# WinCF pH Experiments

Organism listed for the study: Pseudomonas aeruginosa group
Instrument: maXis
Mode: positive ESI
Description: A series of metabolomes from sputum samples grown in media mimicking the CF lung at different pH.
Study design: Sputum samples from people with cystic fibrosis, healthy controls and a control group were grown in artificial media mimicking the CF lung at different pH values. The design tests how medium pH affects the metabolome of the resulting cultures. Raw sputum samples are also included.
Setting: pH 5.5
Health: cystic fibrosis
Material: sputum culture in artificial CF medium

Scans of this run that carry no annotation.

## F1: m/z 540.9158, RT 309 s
S, >33%:
352.9463; 354.9451; 379.0320; 381.0329; 540.9130
M, 8-33%:
152.9989; 202.9497; 210.0669; 226.0610; 380.0396; 382.0319; 444.9271; 458.9390; 538.9193

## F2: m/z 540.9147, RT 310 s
S, >33%:
352.9489; 354.9461; 379.0325; 381.0304; 540.9080
M, 8-33%:
152.9974; 200.9526; 202.9535; 210.0667; 353.9559; 355.9478; 382.0369; 444.9323; 538.9176

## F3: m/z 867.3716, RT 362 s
S, >33%:
437.1912; 453.1661
M, 8-33%:
107.0810; 120.0358; 140.0816; 204.0815; 278.1040; 426.3717; 438.2030; 442.8350; 454.1722; 474.7678; 605.5456; 606.5482

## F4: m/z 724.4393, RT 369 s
S, >33%:
437.1938
M, 8-33%:
309.2244; 438.1986; 453.1678
W, <8%:
105.1092; 115.0767; 134.0865; 184.0719; 186.0839; 223.0670; 283.3061; 446.2046; 483.1683; 583.1105

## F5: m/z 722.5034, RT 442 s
S, >33%:
184.0719
M, 8-33%:
102.0644; 131.8768; 133.0840; 167.1056; 177.1084; 185.0778; 193.1237; 247.2088; 248.2100; 291.2341; 301.1440; 395.2440; 722.5020

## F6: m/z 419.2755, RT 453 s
S, >33%:
419.2790
M, 8-33%:
99.0386; 105.0644; 107.0502; 164.0413; 166.0562; 184.0687; 194.0197; 199.0917; 265.2757; 301.1404; 343.3564; 370.7293; 376.2535

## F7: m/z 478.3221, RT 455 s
S, >33%:
478.3251
M, 8-33%:
137.1331; 159.0643; 163.1466; 257.1594; 260.1742; 262.1498; 273.1247; 302.0799; 314.2402; 323.2506; 345.2399; 426.3026; 449.2798

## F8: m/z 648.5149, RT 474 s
S, >33%:
184.0723; 264.2686; 304.2608; 321.2400; 350.2639; 351.2663
M, 8-33%:
249.1920; 282.2817; 291.1182; 322.2367; 347.2563; 349.1806; 349.2348; 371.2462

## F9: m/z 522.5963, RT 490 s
S, >33%:
522.5964
M, 8-33%:
64.0761; 107.0441; 134.0200; 140.0654; 152.1048; 171.0189; 184.0715; 264.2668; 266.2727; 270.3173; 290.1968; 425.3919; 426.3970

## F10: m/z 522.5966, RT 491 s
S, >33%:
522.5993
M, 8-33%:
121.1033; 155.0093; 242.2809; 264.2705
W, <8%:
182.1167; 254.2826; 258.1133; 284.2977; 304.2534; 312.2558; 323.1362; 473.3142; 477.3012

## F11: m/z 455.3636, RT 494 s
S, >33%:
168.0796; 378.3180; 438.3316
M, 8-33%:
95.0479; 193.1598; 199.0530; 228.1040; 228.2571; 275.0894; 342.3056; 382.3399; 383.3499; 392.3275; 439.3417

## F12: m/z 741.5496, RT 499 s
S, >33%:
184.0719
M, 8-33%:
113.1339; 168.0656; 264.2664; 339.2841; 558.4897; 566.7159; 599.5020; 603.5404; 605.5501; 682.4859; 683.4695; 685.5076; 741.5455

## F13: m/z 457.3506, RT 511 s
S, >33%:
457.3518
M, 8-33%:
95.0829; 114.1448; 116.0664; 156.1365; 174.1491; 176.0809; 255.2950; 325.3104; 337.3101; 413.2462; 438.2382; 439.3423; 454.4958

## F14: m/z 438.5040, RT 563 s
S, >33%:
438.5060
M, 8-33%:
82.0664; 83.0907; 109.0628; 127.0794; 137.0934; 157.0997; 185.1226; 223.1978; 255.1231; 258.2249; 282.1397; 359.1742; 375.3789

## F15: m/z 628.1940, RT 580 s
S, >33%:
223.0649; 224.0591; 225.0438; 285.0109; 299.0647; 355.0689; 356.0685; 357.0694; 359.0299; 371.1003
M, 8-33%:
266.9980; 281.0541; 429.0872; 430.0860

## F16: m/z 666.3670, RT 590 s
S, >33%:
509.1877; 522.4868; 621.3104
M, 8-33%:
258.2823; 264.2664; 271.2049; 335.1757; 453.1340; 510.1939; 565.2447; 566.2454; 599.5120; 622.3128; 623.3159

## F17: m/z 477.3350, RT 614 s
S, >33%:
110.0721; 124.0833; 133.0276; 155.0148; 161.1292; 179.0980; 233.0025; 251.1619; 298.3016; 305.3222; 444.4055; 446.7637; 464.5245; 475.4029

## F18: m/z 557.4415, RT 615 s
S, >33%:
557.4387
M, 8-33%:
97.1024; 109.0961; 124.0833; 125.0817; 132.0983; 193.1596; 282.2821; 283.2661; 289.2255; 509.5453; 510.5472; 517.4256; 555.4232

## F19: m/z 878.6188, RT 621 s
S, >33%:
184.0704; 264.2709; 518.4929; 536.5005; 537.5062; 538.5056; 698.5548
M, 8-33%:
265.2696; 282.2753; 506.4945; 519.4938; 539.5136; 699.5640; 860.6117

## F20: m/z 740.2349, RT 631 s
S, >33%:
184.0729; 699.2106
M, 8-33%:
120.9655; 146.9824; 185.0750; 199.0976; 602.5526; 683.4970; 700.2113; 701.2075; 702.2043; 703.1989; 737.5737; 738.5196

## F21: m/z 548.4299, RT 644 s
S, >33%:
264.2697; 282.2794; 508.5461; 509.5472
M, 8-33%:
124.0851; 252.2646; 282.3173; 284.2576; 285.2632; 419.4008; 492.5521; 510.5456; 545.4995; 548.4244

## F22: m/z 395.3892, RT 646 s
S, >33%:
94.0448; 97.0978; 111.0784; 121.1034; 134.0942; 135.0978; 140.0772; 163.1476; 182.0954; 184.0750; 229.1531; 377.2266; 393.2101; 393.3361

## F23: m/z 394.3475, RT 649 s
S, >33%:
394.3480
M, 8-33%:
106.0632; 134.0954; 135.1102; 184.0709; 322.2530; 323.2605
W, <8%:
81.0539; 107.0811; 124.0899; 329.2535; 336.2786; 352.3954; 392.4135

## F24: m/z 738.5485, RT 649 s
S, >33%:
184.0712; 738.5475
M, 8-33%:
101.0685; 109.1044; 125.0928; 132.0983; 136.1060; 185.0809; 203.1399; 338.3554; 597.4785; 607.0495; 658.3998; 682.4815

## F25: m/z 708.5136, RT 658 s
S, >33%:
495.2702; 551.3301; 607.3935; 608.3998; 663.4565; 664.4615
M, 8-33%:
184.0738; 439.2041; 496.2724; 552.3292; 553.3354; 609.4008
W, <8%:
497.2649; 665.4619

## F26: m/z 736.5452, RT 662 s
S, >33%:
184.0719
M, 8-33%:
89.0543; 120.9657; 125.1287; 164.0092; 206.1432; 230.1413; 263.2068; 404.3283; 495.2769; 551.3317; 577.5047; 652.3303; 734.6201

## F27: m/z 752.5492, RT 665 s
S, >33%:
184.0718; 607.3893; 663.4586
M, 8-33%:
125.0019; 185.0781; 307.3056; 337.2787; 363.2874; 364.2976; 551.3364; 608.3967; 664.4578; 748.5447; 748.6111

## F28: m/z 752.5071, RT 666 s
S, >33%:
184.0731; 495.2638; 551.3326; 607.3940; 663.4583
M, 8-33%:
85.0758; 185.0743; 363.2924; 552.3328; 607.5658; 608.4013; 664.4639; 685.4232; 748.6130

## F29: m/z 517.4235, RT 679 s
S, >33%:
120.9655; 124.0856; 135.1130; 201.1138; 268.3006; 277.2234; 327.2527; 327.2910; 479.1489; 514.5378; 515.4054; 515.4395; 515.5146; 517.4259

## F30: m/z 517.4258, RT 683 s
S, >33%:
93.0698; 150.1375; 177.1664; 189.1225; 320.3370; 355.2826; 433.1879; 514.5370; 515.4402; 515.5288; 517.4306
M, 8-33%:
155.1425; 304.8012; 471.4087

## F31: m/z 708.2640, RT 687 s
S, >33%:
663.4507; 667.2387; 668.2411; 669.2370; 708.2604
M, 8-33%:
563.5023; 564.5043; 565.5535; 607.3845; 608.3801; 664.4510; 670.2317; 706.4730; 706.5587

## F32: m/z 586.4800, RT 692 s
S, >33%:
586.4764
M, 8-33%:
171.1095; 212.1709; 248.2199; 263.1253; 270.3127; 299.1909; 307.3125; 308.2891; 311.0235; 325.3273; 375.3361; 583.5902; 584.6107

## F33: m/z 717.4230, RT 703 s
S, >33%:
184.0730; 497.2795
M, 8-33%:
86.0981; 185.0720; 243.1316; 441.2361; 498.2870; 717.4280
W, <8%:
117.0984; 293.7524; 295.1646; 389.2025; 534.5200; 715.5761

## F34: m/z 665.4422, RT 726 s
S, >33%:
264.2685
M, 8-33%:
252.2684; 253.2751; 265.2708; 282.2787; 364.3535; 607.4041; 630.6077; 646.6122; 649.6306; 662.7826; 663.4421; 663.5444; 663.6265

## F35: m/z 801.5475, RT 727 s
S, >33%:
184.0730; 801.5466
M, 8-33%:
191.1149; 193.2147; 243.2034; 363.2490; 379.2781; 380.2868; 453.3499; 659.6173; 661.6031; 682.5093; 741.5308; 742.5239

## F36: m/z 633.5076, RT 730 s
S, >33%:
264.2674; 631.4986; 633.5119
M, 8-33%:
115.0769; 183.1322; 231.1192; 283.2899; 320.2877; 331.6859; 353.2172; 377.3114; 427.2637; 531.5016; 543.4974

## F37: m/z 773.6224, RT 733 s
S, >33%:
184.0724
M, 8-33%:
185.0757; 628.5375; 771.6024; 773.6240
W, <8%:
52.0395; 95.0828; 131.0700; 342.3099; 343.3070; 385.2759; 589.5676; 629.5459; 771.9761

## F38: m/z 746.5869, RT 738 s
S, >33%:
184.0730; 605.5509
M, 8-33%:
264.2815; 606.5498; 709.3762
W, <8%:
104.1415; 158.9564; 183.9697; 185.0749; 249.2644; 265.2571; 341.3044; 608.5887; 743.5362

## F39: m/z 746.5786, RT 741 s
S, >33%:
184.0724; 605.5530
M, 8-33%:
186.0780; 267.2662; 605.6145; 606.5511
W, <8%:
97.0996; 124.9995; 308.2885; 339.2915; 607.5598; 685.5125; 709.3764; 743.5648

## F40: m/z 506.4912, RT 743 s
S, >33%:
240.2669; 254.2843; 256.2625; 256.2986; 258.2786; 282.3174; 286.3098; 407.9088; 419.3049; 449.3048; 492.5547; 504.5054
M, 8-33%:
447.2510; 447.3041

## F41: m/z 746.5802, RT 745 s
S, >33%:
184.0722; 605.5502
M, 8-33%:
185.0740; 606.5529
W, <8%:
97.1006; 244.2493; 267.2705; 267.3112; 291.1927; 347.3125; 406.3121; 407.2904; 411.3280; 743.5763

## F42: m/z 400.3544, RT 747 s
S, >33%:
400.3576
M, 8-33%:
93.0660; 120.0821; 123.0072; 123.0734; 125.0795; 143.0072; 147.1179; 149.0919; 173.1021; 203.1711; 385.3292
W, <8%:
129.0658; 269.2487

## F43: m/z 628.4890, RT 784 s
S, >33%:
560.5036
M, 8-33%:
110.0617; 111.0776; 117.0686; 162.0692; 187.0970; 224.0541; 255.2345; 264.2709; 271.1669; 329.3548; 522.5943; 561.5070; 626.6624

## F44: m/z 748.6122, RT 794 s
S, >33%:
184.0723
M, 8-33%:
605.5496; 606.5562
W, <8%:
79.0547; 121.0997; 123.1176; 124.9978; 185.0764; 603.5496; 605.6392; 606.6655; 607.5560; 746.6104; 748.6186

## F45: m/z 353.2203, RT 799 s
S, >33%:
124.0852; 148.0857; 230.1397
M, 8-33%:
149.0882; 172.0854; 231.1360; 231.1404; 254.1407
W, <8%:
148.9852; 162.0970; 180.9061; 190.1037; 213.1190; 228.0017

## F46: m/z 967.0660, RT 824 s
S, >33%:
922.0095
M, 8-33%:
113.1296; 139.0765; 256.9902; 529.1433; 575.8327; 634.7606; 660.5692; 752.7170; 764.9717; 790.9404; 798.0225; 922.1766; 922.9926
